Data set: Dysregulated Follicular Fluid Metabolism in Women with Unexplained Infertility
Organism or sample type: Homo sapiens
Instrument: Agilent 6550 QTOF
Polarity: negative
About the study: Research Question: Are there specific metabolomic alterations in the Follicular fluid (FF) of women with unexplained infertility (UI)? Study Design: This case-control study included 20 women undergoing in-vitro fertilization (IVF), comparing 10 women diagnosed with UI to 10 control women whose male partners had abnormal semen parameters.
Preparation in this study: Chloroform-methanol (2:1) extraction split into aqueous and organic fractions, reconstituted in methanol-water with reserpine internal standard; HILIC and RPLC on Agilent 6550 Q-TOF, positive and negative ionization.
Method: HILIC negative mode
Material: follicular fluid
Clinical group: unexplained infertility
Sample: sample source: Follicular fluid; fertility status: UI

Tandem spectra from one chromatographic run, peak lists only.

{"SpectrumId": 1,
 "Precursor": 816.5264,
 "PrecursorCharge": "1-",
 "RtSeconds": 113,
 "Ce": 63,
 "peakList": {"152.993": 5, "168.041": 88, "224.066": 9, "255.229": 50, "256.233": 6, "259.240": 2, "279.230": 100, "280.233": 15, "281.244": 25, "282.247": 4, "283.261": 12, "303.227": 14, "304.233": 3, "305.246": 42, "306.247": 7}}

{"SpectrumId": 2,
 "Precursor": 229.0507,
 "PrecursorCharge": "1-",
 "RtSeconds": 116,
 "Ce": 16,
 "peakList": {"111.039": 2, "121.007": 2, "136.014": 2, "149.058": 5, "149.095": 100, "150.099": 9, "151.038": 22, "229.049": 9}}

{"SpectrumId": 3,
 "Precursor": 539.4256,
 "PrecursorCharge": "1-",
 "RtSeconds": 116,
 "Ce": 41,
 "peakList": {"127.111": 8, "141.128": 9, "143.106": 6, "152.992": 4, "169.117": 4, "171.100": 7, "179.177": 8, "210.006": 4, "213.940": 7, "297.239": 29, "313.237": 16, "315.250": 100, "316.253": 34, "379.996": 4, "415.017": 4, "433.982": 4, "495.435": 5, "539.420": 4}}

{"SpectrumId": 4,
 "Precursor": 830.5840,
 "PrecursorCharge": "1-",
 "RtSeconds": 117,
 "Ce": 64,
 "peakList": {"128.008": 7, "164.150": 4, "168.012": 5, "168.040": 100, "169.043": 3, "224.063": 4, "255.233": 4, "256.229": 3, "269.247": 5, "279.230": 85, "280.232": 17, "281.247": 12, "282.249": 5, "283.260": 35, "284.266": 9, "303.228": 11, "305.246": 6, "308.265": 4}}

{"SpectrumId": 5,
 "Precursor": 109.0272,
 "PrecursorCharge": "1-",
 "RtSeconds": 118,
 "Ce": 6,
 "peakList": {"109.025": 100}}

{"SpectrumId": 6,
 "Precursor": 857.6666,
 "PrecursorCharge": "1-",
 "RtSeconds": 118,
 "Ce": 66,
 "peakList": {"102.955": 2, "122.984": 3, "168.040": 100, "169.043": 5, "279.231": 4, "283.261": 5, "305.245": 3, "306.247": 3, "307.259": 3}}

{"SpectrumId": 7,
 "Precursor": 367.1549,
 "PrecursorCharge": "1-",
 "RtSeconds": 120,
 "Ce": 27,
 "peakList": {"141.092": 2, "160.159": 2, "162.050": 2, "169.111": 1, "182.129": 3, "223.971": 1, "323.325": 2, "329.235": 1, "349.283": 1, "367.152": 100}}

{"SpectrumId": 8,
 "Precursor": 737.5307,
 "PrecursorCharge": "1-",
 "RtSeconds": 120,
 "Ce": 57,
 "peakList": {"168.041": 100, "169.044": 2, "279.229": 3, "687.533": 3}}

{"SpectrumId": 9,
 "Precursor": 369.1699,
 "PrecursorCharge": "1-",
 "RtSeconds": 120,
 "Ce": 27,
 "peakList": {"108.989": 1, "112.996": 2, "143.034": 1, "170.154": 1, "247.065": 1, "249.149": 1, "323.005": 1, "326.061": 1, "350.977": 1, "369.170": 100}}

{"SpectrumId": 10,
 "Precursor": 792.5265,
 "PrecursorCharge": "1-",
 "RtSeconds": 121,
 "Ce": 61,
 "peakList": {"168.041": 25, "224.067": 6, "255.230": 45, "256.233": 4, "279.230": 100, "280.233": 20, "281.246": 25, "282.249": 5}}

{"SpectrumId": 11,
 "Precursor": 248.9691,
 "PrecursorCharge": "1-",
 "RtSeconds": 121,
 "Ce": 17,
 "peakList": {"205.159": 2, "248.969": 100}}

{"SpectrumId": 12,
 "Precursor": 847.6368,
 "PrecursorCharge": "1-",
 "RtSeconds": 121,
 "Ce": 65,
 "peakList": {"168.041": 100, "169.046": 3, "283.262": 6, "284.265": 3, "305.247": 7, "306.247": 3}}

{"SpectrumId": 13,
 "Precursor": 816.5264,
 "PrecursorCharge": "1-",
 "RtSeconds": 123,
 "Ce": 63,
 "peakList": {"152.996": 3, "168.041": 47, "169.044": 2, "224.066": 14, "255.230": 55, "256.231": 10, "259.241": 3, "279.230": 100, "280.233": 12, "281.245": 20, "282.248": 3, "283.260": 11, "303.230": 29, "304.235": 5, "305.202": 2, "305.246": 35, "306.248": 7}}

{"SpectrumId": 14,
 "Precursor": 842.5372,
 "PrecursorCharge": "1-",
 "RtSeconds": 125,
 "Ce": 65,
 "peakList": {"168.040": 100, "169.044": 3, "224.066": 12, "255.230": 29, "256.233": 3, "259.238": 5, "279.228": 12, "280.231": 4, "281.244": 17, "283.260": 59, "284.265": 6, "303.229": 35, "304.232": 8, "305.243": 34, "306.246": 6, "307.260": 3, "329.246": 6, "331.259": 7}}

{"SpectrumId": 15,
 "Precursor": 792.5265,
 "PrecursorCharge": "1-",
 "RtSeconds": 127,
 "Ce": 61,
 "peakList": {"152.992": 2, "168.040": 18, "224.064": 3, "255.230": 42, "256.233": 8, "279.230": 100, "280.234": 20, "281.245": 23, "282.248": 3}}

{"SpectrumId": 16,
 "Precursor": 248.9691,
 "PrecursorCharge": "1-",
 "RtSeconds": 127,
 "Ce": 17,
 "peakList": {"121.047": 1, "121.061": 2, "133.066": 1, "205.154": 3, "248.969": 100}}

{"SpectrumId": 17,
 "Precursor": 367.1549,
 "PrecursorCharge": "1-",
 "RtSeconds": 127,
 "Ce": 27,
 "peakList": {"156.840": 3, "162.076": 2, "163.980": 5, "163.998": 1, "165.868": 4, "174.014": 1, "186.123": 3, "192.983": 3, "199.018": 3, "225.089": 2, "239.069": 2, "268.112": 1, "281.245": 1, "316.981": 1, "318.976": 3, "367.155": 100}}

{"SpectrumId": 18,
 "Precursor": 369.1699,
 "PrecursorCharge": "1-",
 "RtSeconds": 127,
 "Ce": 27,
 "peakList": {"150.099": 1, "158.169": 1, "166.918": 1, "168.058": 1, "197.023": 1, "199.180": 1, "208.908": 1, "225.004": 1, "320.987": 1, "322.987": 1, "326.205": 1, "351.284": 2, "353.003": 1, "369.170": 100}}

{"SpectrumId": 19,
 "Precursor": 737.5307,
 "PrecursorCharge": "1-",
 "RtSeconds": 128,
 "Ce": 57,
 "peakList": {"168.041": 100, "169.044": 6, "255.229": 3, "279.231": 3, "687.546": 3}}

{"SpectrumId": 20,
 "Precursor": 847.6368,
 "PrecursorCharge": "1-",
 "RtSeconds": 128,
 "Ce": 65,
 "peakList": {"168.040": 100, "169.044": 7, "255.229": 3, "279.229": 5, "281.245": 4, "283.263": 9, "284.264": 7, "303.226": 3, "304.235": 3, "305.245": 13, "306.251": 4, "307.258": 6}}

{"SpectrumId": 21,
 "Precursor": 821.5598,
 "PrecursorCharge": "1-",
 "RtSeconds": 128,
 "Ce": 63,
 "peakList": {"152.993": 3, "168.041": 61, "169.044": 3, "170.045": 4, "224.066": 4, "255.229": 6, "256.234": 3, "279.230": 100, "280.233": 46, "281.244": 41, "282.247": 9, "283.229": 3, "283.262": 51, "284.265": 19, "285.268": 3, "305.246": 4, "306.249": 4}}

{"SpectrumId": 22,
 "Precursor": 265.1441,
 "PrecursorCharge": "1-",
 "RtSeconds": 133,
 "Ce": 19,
 "peakList": {"101.024": 5, "108.990": 2, "111.043": 4, "114.974": 7, "123.043": 3, "135.025": 3, "136.111": 5, "138.015": 4, "145.033": 3, "163.012": 5, "163.058": 3, "183.171": 6, "184.999": 5, "196.999": 3, "200.993": 3, "244.984": 5, "245.012": 7, "265.144": 100}}

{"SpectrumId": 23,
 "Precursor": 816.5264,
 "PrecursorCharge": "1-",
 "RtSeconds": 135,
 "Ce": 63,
 "peakList": {"152.993": 2, "168.041": 22, "224.067": 7, "255.230": 51, "256.232": 7, "279.230": 100, "280.232": 11, "281.245": 23, "283.261": 11, "303.229": 16, "304.233": 5, "305.245": 42, "306.248": 5}}

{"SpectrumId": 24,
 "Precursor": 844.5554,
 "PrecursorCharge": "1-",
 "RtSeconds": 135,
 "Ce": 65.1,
 "peakList": {"152.992": 3, "168.040": 100, "224.064": 9, "255.230": 7, "256.234": 6, "259.242": 3, "279.230": 16, "280.232": 4, "281.246": 12, "282.249": 5, "283.261": 56, "284.263": 10, "303.230": 26, "304.234": 4, "305.245": 51, "306.249": 12, "307.261": 8, "331.258": 3}}

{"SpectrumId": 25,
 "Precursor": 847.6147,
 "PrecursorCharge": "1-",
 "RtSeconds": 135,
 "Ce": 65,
 "peakList": {"152.992": 2, "168.040": 100, "169.041": 5, "224.066": 4, "255.230": 3, "279.230": 2, "281.246": 3, "283.260": 19, "284.265": 8, "305.245": 25, "306.249": 8, "307.261": 10, "309.275": 2}}

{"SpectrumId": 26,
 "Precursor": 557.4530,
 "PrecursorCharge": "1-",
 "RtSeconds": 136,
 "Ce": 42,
 "peakList": {"123.117": 2, "152.995": 2, "168.041": 7, "224.065": 7, "225.069": 2, "242.077": 3, "281.246": 7, "282.247": 5, "283.260": 100, "284.264": 12, "497.464": 3, "539.445": 5, "541.455": 3}}

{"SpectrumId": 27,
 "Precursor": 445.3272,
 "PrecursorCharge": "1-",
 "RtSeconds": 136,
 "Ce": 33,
 "peakList": {"106.978": 46, "139.110": 42, "167.051": 55, "184.137": 32, "207.160": 33, "260.988": 46, "350.973": 37, "360.962": 40, "383.185": 36, "383.330": 44, "385.275": 45, "385.341": 44, "386.306": 38, "401.334": 52, "403.354": 81, "410.313": 49, "429.337": 100, "445.329": 33}}

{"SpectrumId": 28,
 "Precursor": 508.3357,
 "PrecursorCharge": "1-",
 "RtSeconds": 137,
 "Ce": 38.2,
 "peakList": {"152.975": 2, "152.996": 3, "168.039": 6, "187.018": 2, "224.065": 11, "242.077": 2, "283.220": 4, "283.260": 100, "284.266": 24, "285.271": 2, "488.012": 2}}

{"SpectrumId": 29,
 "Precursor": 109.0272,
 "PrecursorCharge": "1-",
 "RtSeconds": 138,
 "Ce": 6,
 "peakList": {"108.021": 7, "108.246": 2, "109.028": 100}}

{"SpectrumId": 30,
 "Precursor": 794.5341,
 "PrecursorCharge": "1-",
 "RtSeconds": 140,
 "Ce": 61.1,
 "peakList": {"152.993": 3, "168.041": 18, "224.065": 3, "225.062": 2, "255.185": 2, "255.230": 87, "256.233": 17, "257.236": 3, "279.189": 3, "279.229": 96, "280.234": 33, "281.245": 100, "282.250": 21, "283.259": 6}}

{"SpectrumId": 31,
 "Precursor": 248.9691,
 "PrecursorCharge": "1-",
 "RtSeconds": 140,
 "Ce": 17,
 "peakList": {"110.036": 2, "204.005": 3, "207.060": 1, "229.002": 1, "248.970": 100}}

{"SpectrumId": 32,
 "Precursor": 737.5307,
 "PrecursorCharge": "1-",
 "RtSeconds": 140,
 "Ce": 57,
 "peakList": {"168.040": 100, "169.046": 7, "255.225": 3, "279.229": 5, "687.542": 4, "688.543": 3}}

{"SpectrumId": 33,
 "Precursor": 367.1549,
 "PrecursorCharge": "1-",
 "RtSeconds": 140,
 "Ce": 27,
 "peakList": {"111.005": 2, "134.997": 1, "164.003": 1, "192.986": 3, "199.175": 2, "210.022": 3, "212.065": 1, "215.006": 1, "218.219": 1, "241.065": 4, "283.963": 3, "295.185": 2, "311.167": 3, "322.993": 2, "328.990": 1, "348.978": 4, "351.218": 1, "367.156": 100}}

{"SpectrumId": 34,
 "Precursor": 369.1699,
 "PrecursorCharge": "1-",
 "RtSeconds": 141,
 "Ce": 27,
 "peakList": {"108.989": 3, "130.989": 2, "160.101": 2, "173.991": 2, "197.984": 3, "212.991": 2, "213.035": 2, "216.987": 1, "249.012": 1, "250.002": 1, "264.957": 3, "302.976": 1, "304.979": 2, "323.325": 1, "328.978": 2, "331.984": 1, "333.318": 2, "369.168": 100}}

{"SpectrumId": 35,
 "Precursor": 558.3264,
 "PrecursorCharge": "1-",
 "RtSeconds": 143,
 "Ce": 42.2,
 "peakList": {"152.992": 3, "168.040": 4, "181.123": 2, "224.065": 9, "281.248": 10, "282.246": 3, "283.261": 100, "284.265": 27, "497.468": 3, "541.451": 4}}

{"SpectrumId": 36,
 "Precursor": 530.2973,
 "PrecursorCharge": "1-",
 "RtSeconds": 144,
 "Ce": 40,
 "peakList": {"152.992": 3, "224.066": 6, "255.229": 100, "256.234": 22, "257.237": 3}}

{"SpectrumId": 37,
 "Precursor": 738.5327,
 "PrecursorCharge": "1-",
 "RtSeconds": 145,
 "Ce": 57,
 "peakList": {"168.041": 100, "169.044": 8, "227.199": 6, "255.230": 24, "279.230": 52, "281.245": 3, "283.263": 2, "687.544": 2}}

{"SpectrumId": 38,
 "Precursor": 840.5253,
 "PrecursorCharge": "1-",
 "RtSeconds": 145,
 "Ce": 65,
 "peakList": {"168.041": 44, "169.044": 4, "224.065": 15, "231.205": 4, "255.230": 100, "256.232": 14, "259.236": 6, "269.243": 5, "278.979": 4, "279.229": 27, "280.235": 7, "281.246": 27, "283.261": 25, "303.230": 27, "304.230": 6, "305.244": 21, "329.246": 21, "331.257": 5}}

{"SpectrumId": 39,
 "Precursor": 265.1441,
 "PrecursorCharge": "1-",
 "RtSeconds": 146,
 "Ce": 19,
 "peakList": {"105.067": 6, "112.988": 2, "118.989": 3, "128.989": 3, "154.987": 2, "167.102": 4, "169.012": 9, "180.116": 13, "205.006": 5, "207.085": 8, "211.174": 3, "215.011": 5, "216.982": 4, "225.997": 2, "247.024": 5, "251.722": 2, "265.146": 100}}

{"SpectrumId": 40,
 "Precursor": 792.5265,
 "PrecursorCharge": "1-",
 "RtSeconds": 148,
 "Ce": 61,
 "peakList": {"168.039": 10, "224.065": 3, "255.231": 49, "256.232": 8, "279.230": 100, "280.233": 22, "281.246": 22, "282.249": 2}}

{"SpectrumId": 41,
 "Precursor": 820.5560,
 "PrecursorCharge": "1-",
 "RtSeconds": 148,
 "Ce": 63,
 "peakList": {"152.992": 3, "168.040": 21, "224.067": 4, "255.229": 5, "279.231": 100, "280.234": 17, "281.245": 22, "282.250": 4, "283.261": 52, "284.266": 11, "305.245": 5, "307.263": 5}}

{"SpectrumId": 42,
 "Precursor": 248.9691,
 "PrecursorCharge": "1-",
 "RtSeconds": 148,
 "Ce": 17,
 "peakList": {"121.065": 2, "122.068": 1, "163.071": 2, "164.077": 2, "165.049": 2, "209.155": 1, "232.001": 1, "248.969": 100}}

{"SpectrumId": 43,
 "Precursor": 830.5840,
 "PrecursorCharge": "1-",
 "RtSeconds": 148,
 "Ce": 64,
 "peakList": {"108.989": 2, "122.982": 3, "168.040": 39, "224.065": 5, "225.073": 3, "255.228": 4, "279.229": 100, "280.234": 23, "281.245": 16, "282.246": 5, "283.260": 49, "284.264": 7, "305.248": 7, "306.245": 4, "307.258": 4, "309.279": 3, "470.972": 5, "508.978": 2}}

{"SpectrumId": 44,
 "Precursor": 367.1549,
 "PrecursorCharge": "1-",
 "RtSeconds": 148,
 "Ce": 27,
 "peakList": {"130.994": 3, "149.093": 3, "161.018": 1, "170.181": 1, "174.913": 1, "198.012": 1, "218.980": 2, "240.985": 4, "244.984": 1, "276.987": 1, "279.217": 2, "290.157": 2, "298.040": 1, "307.080": 1, "328.978": 2, "330.975": 3, "351.290": 1, "367.153": 100}}

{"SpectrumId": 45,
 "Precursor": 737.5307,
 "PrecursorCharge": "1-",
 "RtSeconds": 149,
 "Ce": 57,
 "peakList": {"168.041": 100, "169.043": 7, "255.230": 2, "279.230": 5, "281.247": 2, "687.535": 2}}

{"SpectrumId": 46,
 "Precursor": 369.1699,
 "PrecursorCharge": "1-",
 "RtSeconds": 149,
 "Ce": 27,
 "peakList": {"112.995": 1, "118.992": 1, "130.106": 2, "130.990": 1, "142.991": 2, "168.054": 2, "181.080": 1, "191.231": 1, "220.029": 2, "220.980": 2, "223.024": 2, "226.920": 3, "236.006": 2, "237.045": 1, "272.020": 1, "311.008": 1, "354.148": 1, "369.170": 100}}

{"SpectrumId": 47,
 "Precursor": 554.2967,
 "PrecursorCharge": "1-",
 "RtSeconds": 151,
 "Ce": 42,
 "peakList": {"152.993": 9, "168.040": 10, "224.067": 20, "242.077": 10, "269.242": 2, "279.229": 100, "280.233": 18, "281.245": 90, "282.248": 14, "283.260": 73, "495.450": 5, "539.438": 7}}

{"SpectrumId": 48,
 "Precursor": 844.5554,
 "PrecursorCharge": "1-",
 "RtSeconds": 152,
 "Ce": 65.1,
 "peakList": {"168.040": 100, "169.044": 3, "224.066": 6, "255.227": 5, "256.234": 2, "279.230": 13, "281.244": 4, "283.261": 33, "284.264": 6, "285.265": 2, "303.229": 11, "305.245": 38, "306.248": 9, "307.258": 3}}

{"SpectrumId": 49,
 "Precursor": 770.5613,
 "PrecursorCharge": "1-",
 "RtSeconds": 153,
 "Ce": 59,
 "peakList": {"102.982": 4, "152.991": 4, "168.040": 50, "196.035": 4, "213.997": 4, "224.067": 9, "235.018": 5, "255.229": 65, "256.233": 20, "279.230": 100, "280.232": 31, "281.243": 28, "283.260": 44, "284.263": 15, "286.997": 4, "307.257": 6, "414.978": 4, "455.981": 5}}

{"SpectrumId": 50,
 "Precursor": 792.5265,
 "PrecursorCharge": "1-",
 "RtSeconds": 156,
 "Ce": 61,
 "peakList": {"168.041": 17, "224.067": 6, "255.230": 61, "256.234": 9, "279.230": 100, "280.233": 21, "281.244": 30, "282.246": 4}}

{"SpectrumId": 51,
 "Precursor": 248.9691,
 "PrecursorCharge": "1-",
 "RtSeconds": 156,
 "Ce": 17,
 "peakList": {"121.064": 4, "124.998": 2, "140.992": 2, "190.990": 2, "248.969": 100}}

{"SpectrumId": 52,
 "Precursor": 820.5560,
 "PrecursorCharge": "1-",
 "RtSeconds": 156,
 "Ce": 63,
 "peakList": {"168.040": 28, "224.064": 5, "255.229": 4, "279.230": 100, "280.233": 23, "281.245": 22, "282.248": 5, "283.261": 51, "284.264": 6, "285.270": 2, "305.243": 5, "306.248": 3, "307.260": 6, "309.275": 2, "400.980": 3}}

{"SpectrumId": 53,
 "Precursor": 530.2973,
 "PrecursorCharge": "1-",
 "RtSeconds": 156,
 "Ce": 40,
 "peakList": {"168.040": 4, "224.066": 7, "255.230": 100, "256.233": 15}}

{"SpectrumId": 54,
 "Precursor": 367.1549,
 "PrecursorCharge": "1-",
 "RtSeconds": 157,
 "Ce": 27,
 "peakList": {"112.012": 1, "116.030": 1, "149.988": 1, "155.088": 3, "155.140": 2, "166.922": 1, "192.993": 3, "221.114": 2, "288.971": 3, "302.987": 1, "311.170": 2, "321.982": 2, "351.010": 3, "352.135": 1, "353.002": 2, "367.155": 100}}

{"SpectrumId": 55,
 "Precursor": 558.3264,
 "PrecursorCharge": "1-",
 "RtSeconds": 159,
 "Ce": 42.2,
 "peakList": {"152.994": 4, "168.041": 3, "224.066": 12, "242.077": 3, "281.247": 8, "282.251": 3, "283.261": 100, "284.265": 22, "285.270": 3}}

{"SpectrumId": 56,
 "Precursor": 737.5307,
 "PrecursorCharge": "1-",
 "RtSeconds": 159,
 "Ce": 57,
 "peakList": {"168.040": 100, "169.044": 8, "227.197": 3, "279.230": 3, "687.538": 3}}

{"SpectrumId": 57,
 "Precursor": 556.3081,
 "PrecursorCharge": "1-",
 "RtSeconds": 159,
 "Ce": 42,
 "peakList": {"152.993": 6, "168.040": 7, "224.066": 16, "242.077": 4, "279.230": 12, "280.233": 3, "281.245": 48, "282.246": 12, "283.261": 100, "284.265": 16, "495.454": 2}}

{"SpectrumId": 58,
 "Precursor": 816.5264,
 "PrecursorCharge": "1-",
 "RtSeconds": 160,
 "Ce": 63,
 "peakList": {"168.040": 26, "169.044": 3, "224.067": 7, "255.230": 42, "256.231": 6, "279.230": 100, "280.232": 10, "281.244": 17, "282.248": 3, "283.260": 14, "303.227": 10, "304.228": 2, "305.245": 45, "306.247": 7, "307.260": 2}}

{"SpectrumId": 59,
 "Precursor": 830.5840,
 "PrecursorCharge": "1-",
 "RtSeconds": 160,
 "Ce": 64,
 "peakList": {"124.866": 7, "141.117": 4, "152.991": 6, "154.992": 4, "168.040": 38, "224.013": 3, "224.065": 9, "261.213": 3, "279.230": 100, "280.232": 24, "281.245": 24, "282.250": 8, "283.259": 43, "284.260": 6, "303.228": 6, "305.242": 11, "306.243": 4, "308.259": 4}}

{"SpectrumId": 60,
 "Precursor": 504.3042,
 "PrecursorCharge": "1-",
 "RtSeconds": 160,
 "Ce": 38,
 "peakList": {"124.003": 2, "152.994": 10, "168.042": 10, "169.048": 3, "224.066": 16, "242.077": 8, "264.989": 2, "279.229": 85, "280.232": 19, "281.245": 100, "282.248": 13, "283.261": 64, "442.408": 3, "449.291": 2}}

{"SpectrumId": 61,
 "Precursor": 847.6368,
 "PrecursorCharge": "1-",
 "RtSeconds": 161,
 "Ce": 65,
 "peakList": {"168.040": 100, "169.044": 11, "255.228": 2, "279.231": 5, "281.247": 3, "283.259": 12, "284.266": 4, "305.246": 8, "306.248": 7, "307.261": 5, "797.644": 2, "799.652": 2}}

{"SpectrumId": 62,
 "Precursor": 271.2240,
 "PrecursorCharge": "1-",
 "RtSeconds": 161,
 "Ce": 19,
 "peakList": {"109.026": 3, "151.111": 5, "157.030": 3, "163.009": 4, "166.986": 3, "178.038": 2, "183.066": 2, "204.006": 2, "204.984": 5, "205.000": 6, "213.076": 3, "221.171": 3, "223.203": 18, "225.176": 8, "225.219": 100, "225.281": 3, "226.222": 34, "271.224": 55}}

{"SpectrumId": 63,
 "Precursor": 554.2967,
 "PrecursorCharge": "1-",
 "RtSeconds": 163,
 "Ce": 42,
 "peakList": {"152.992": 6, "168.040": 13, "224.067": 23, "225.069": 4, "242.077": 5, "269.246": 2, "279.229": 100, "280.233": 19, "281.245": 65, "282.248": 13, "283.260": 41, "539.445": 3}}

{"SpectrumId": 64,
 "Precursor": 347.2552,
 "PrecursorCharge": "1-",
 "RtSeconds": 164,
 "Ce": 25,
 "peakList": {"126.905": 70, "128.992": 45, "129.055": 48, "158.020": 46, "163.146": 98, "167.999": 100, "181.999": 58, "184.961": 46, "207.993": 79, "224.009": 44, "242.978": 78, "244.984": 45, "248.973": 51, "260.994": 74, "271.164": 83, "303.256": 65, "306.970": 70, "309.024": 99}}

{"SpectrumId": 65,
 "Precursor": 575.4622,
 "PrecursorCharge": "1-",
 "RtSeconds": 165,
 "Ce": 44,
 "peakList": {"124.148": 18, "125.097": 17, "168.036": 19, "169.121": 15, "195.136": 16, "224.068": 24, "277.213": 24, "279.229": 47, "280.236": 28, "295.227": 28, "297.239": 100, "298.243": 22, "303.228": 90, "405.370": 23, "515.472": 27, "541.442": 24, "559.469": 33, "575.457": 28}}

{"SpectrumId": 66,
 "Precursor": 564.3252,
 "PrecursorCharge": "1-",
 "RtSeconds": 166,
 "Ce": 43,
 "peakList": {"125.095": 3, "152.992": 6, "153.993": 3, "168.042": 11, "224.066": 18, "242.077": 9, "279.229": 100, "280.231": 30, "281.245": 87, "282.246": 14, "283.259": 45, "287.211": 3, "297.244": 4, "315.250": 5, "328.997": 3, "531.411": 3, "549.451": 4, "549.543": 3}}

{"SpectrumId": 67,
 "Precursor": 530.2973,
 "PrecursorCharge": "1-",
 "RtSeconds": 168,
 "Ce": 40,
 "peakList": {"152.992": 3, "224.067": 7, "255.230": 100, "256.232": 15}}

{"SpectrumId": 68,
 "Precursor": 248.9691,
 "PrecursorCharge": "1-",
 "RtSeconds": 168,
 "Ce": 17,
 "peakList": {"108.014": 3, "121.062": 1, "140.997": 2, "185.990": 1, "192.041": 1, "206.154": 2, "230.982": 5, "248.968": 100}}

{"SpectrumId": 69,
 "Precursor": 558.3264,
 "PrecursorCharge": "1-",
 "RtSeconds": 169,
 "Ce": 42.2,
 "peakList": {"152.993": 3, "168.040": 3, "224.065": 11, "281.244": 8, "282.249": 3, "283.260": 100, "284.263": 21, "497.465": 3}}

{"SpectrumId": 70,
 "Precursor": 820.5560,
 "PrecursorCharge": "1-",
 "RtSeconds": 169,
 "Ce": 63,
 "peakList": {"152.986": 2, "168.040": 39, "169.044": 3, "224.066": 7, "255.230": 7, "256.232": 2, "279.229": 100, "280.232": 25, "281.243": 27, "282.247": 3, "283.260": 51, "284.265": 8, "305.245": 7, "306.248": 2, "307.261": 3}}

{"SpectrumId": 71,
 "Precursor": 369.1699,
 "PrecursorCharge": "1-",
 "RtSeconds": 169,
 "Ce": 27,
 "peakList": {"100.951": 1, "104.996": 3, "115.019": 2, "130.086": 2, "148.117": 2, "157.076": 1, "164.208": 3, "209.114": 2, "239.067": 1, "253.992": 1, "289.042": 1, "304.918": 1, "304.979": 3, "311.162": 1, "323.162": 2, "330.938": 1, "369.169": 100}}

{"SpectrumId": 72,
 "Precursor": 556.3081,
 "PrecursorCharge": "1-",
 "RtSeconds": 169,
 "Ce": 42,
 "peakList": {"152.992": 5, "168.040": 5, "224.066": 19, "279.229": 17, "280.235": 5, "281.245": 45, "282.246": 8, "283.261": 100, "284.262": 17, "539.438": 2}}

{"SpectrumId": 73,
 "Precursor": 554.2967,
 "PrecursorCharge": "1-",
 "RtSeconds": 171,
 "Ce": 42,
 "peakList": {"152.994": 6, "168.041": 8, "224.065": 16, "242.078": 2, "279.229": 100, "280.233": 23, "281.245": 44, "282.249": 6, "283.261": 29}}

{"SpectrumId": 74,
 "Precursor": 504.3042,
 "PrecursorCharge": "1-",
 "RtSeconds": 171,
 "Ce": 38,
 "peakList": {"112.981": 4, "128.867": 3, "152.046": 2, "152.993": 5, "168.040": 15, "224.066": 24, "225.067": 5, "242.072": 5, "279.189": 8, "279.230": 100, "280.233": 22, "281.245": 67, "282.247": 16, "283.260": 57, "316.952": 2, "429.295": 2, "443.420": 2, "451.353": 3}}
